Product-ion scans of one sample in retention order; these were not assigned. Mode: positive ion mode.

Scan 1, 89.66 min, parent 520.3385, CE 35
184.050(14%) 502.423(100%)

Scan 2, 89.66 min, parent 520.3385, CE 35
184.042(18%) 502.396(100%) 503.431(59%)

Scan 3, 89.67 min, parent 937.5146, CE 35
547.385(4%) 656.299(23%) 754.305(34%) 756.481(11%) 849.272(58%) 857.902(32%) 878.313(12%) 879.639(16%) 890.489(26%) 919.431(100%) 920.378(9%)

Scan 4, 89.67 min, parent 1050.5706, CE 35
402.866(15%) 440.476(10%) 461.512(21%) 502.442(29%) 532.387(26%) 538.920(17%) 638.157(15%) 720.887(100%) 816.298(67%) 870.918(12%) 910.246(23%) 930.388(27%) 1033.921(45%)

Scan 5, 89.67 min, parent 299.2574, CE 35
154.902(4%) 196.969(4%) 211.133(7%) 241.280(7%) 263.109(48%) 281.171(100%)

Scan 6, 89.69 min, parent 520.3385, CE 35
184.045(17%) 502.389(100%)

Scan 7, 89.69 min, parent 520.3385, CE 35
184.049(14%) 502.451(48%) 503.490(100%)

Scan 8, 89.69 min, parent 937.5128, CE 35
314.259(23%) 441.313(45%) 783.513(100%) 901.647(22%) 919.627(54%)

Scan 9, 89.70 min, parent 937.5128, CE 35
395.411(23%) 455.837(100%)

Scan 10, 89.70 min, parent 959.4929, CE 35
504.175(4%) 657.561(4%) 797.459(5%) 798.831(5%) 899.645(100%) 900.857(14%)

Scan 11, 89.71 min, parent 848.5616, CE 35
399.226(5%) 417.211(5%) 516.570(5%) 672.394(4%) 689.813(13%) 690.569(32%) 712.578(6%) 727.385(7%) 730.568(70%) 794.670(20%) 812.531(100%) 829.378(8%) 830.539(92%) 831.476(17%)

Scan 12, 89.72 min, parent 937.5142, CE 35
594.308(85%) 627.908(23%) 788.501(76%) 847.494(21%) 879.356(22%) 902.761(100%)

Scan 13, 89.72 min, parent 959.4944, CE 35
371.318(5%) 425.217(7%) 443.262(6%) 485.239(9%) 503.130(5%) 797.756(9%) 839.718(7%) 899.505(100%) 900.607(16%)

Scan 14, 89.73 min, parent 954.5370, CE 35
703.602(40%) 721.685(16%) 786.102(57%) 802.057(61%) 825.203(47%) 856.757(52%) 895.793(100%) 936.740(19%) 937.997(36%)

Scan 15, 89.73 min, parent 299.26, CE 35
123.153(7%) 167.088(5%) 168.993(4%) 185.089(6%) 196.958(12%) 199.223(9%) 226.811(8%) 256.917(4%) 263.223(30%) 281.210(100%)

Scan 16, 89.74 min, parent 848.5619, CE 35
690.542(34%) 712.574(8%) 730.562(51%) 748.651(5%) 794.387(16%) 812.551(88%) 830.500(100%) 831.432(12%)

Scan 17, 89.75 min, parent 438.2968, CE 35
266.262(5%) 284.319(31%) 420.349(100%)

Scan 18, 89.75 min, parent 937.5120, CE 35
612.124(48%) 756.469(39%) 814.702(100%) 900.639(42%)

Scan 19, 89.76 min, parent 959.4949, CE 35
425.279(4%) 485.279(16%) 797.516(18%) 839.618(7%) 899.607(100%) 900.616(17%)

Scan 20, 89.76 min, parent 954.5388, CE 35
324.132(50%) 520.749(28%) 694.420(51%) 712.213(100%) 751.553(20%) 773.891(98%) 895.144(55%) 930.391(9%) 936.876(66%)

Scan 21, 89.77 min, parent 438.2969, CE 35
284.345(27%) 420.369(100%)

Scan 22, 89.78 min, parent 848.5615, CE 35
521.255(5%) 622.685(7%) 672.464(7%) 690.441(23%) 727.207(10%) 730.524(31%) 794.393(13%) 812.558(46%) 830.566(100%) 831.492(7%)

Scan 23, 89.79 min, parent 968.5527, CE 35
598.484(50%) 676.919(18%) 787.621(18%) 850.418(100%) 888.885(77%)

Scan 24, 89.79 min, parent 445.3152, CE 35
245.305(4%) 265.270(5%) 333.380(4%) 337.377(5%) 338.783(7%) 395.333(6%) 398.470(13%) 399.385(7%) 409.305(15%) 427.239(100%) 429.074(9%) 436.029(13%)

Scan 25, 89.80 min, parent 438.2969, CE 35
266.415(6%) 284.383(27%) 420.387(100%)

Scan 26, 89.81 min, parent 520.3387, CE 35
184.010(16%) 185.026(5%) 503.351(49%) 504.398(100%)

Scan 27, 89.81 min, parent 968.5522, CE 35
763.246(100%) 850.550(30%) 870.649(100%) 918.539(20%)

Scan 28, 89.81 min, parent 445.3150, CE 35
157.128(6%) 245.261(10%) 298.347(21%) 299.356(18%) 303.237(4%) 376.894(11%) 381.396(8%) 382.021(17%) 398.429(5%) 399.380(9%) 427.132(100%) 429.236(60%) 436.168(9%)

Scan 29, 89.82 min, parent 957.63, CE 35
485.434(100%) 520.168(36%) 565.519(26%) 582.215(70%) 640.775(41%) 659.711(47%) 729.465(58%) 737.140(75%) 828.861(29%) 867.448(100%) 875.393(51%) 895.232(34%) 898.140(33%) 920.564(36%) 923.717(62%) 927.771(26%) 939.280(69%)

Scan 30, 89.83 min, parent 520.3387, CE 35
184.134(12%) 503.411(100%) 504.461(55%)

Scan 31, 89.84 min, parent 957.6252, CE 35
503.411(23%) 531.308(66%) 685.414(100%) 689.616(98%) 864.827(90%) 898.490(40%) 927.581(28%)

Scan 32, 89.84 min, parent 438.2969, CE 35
284.352(29%) 420.339(100%) 421.318(46%)

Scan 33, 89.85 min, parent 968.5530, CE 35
330.860(100%) 439.402(73%) 441.394(44%) 477.171(25%) 701.601(20%) 715.363(28%) 865.410(45%) 877.396(61%) 888.476(16%) 901.389(48%) 932.454(42%) 936.751(55%) 949.897(17%) 950.679(34%)

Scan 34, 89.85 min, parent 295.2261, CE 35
237.225(5%) 239.181(22%) 279.147(100%)

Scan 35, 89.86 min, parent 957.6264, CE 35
604.961(100%) 627.184(36%) 709.365(25%) 794.260(34%) 795.205(31%) 901.716(23%) 911.162(29%) 914.797(33%) 921.512(37%) 939.386(90%)

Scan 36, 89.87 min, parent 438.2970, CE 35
284.351(15%) 420.348(32%) 421.360(100%)

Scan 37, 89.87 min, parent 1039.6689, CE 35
502.421(64%) 520.393(100%) 534.572(10%) 623.440(8%) 744.576(4%) 962.452(7%) 980.160(5%) 1021.737(6%)

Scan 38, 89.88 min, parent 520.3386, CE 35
184.051(8%) 185.154(4%) 503.382(100%) 504.414(51%)

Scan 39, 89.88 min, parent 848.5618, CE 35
395.259(6%) 623.198(5%) 672.688(18%) 673.714(12%) 677.451(10%) 690.284(30%) 691.344(17%) 730.553(19%) 731.503(13%) 795.810(7%) 812.905(28%) 813.650(100%) 830.468(30%) 831.568(61%) 832.478(34%)

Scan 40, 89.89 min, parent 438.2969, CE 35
284.339(28%) 285.356(14%) 420.335(100%) 421.382(58%)

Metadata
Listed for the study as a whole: food metagenome, blank sample
MS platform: LTQ-FT (Thermo Fisher Scientific)
Sample: food: Pork hum; organism: food metagenome
Dataset: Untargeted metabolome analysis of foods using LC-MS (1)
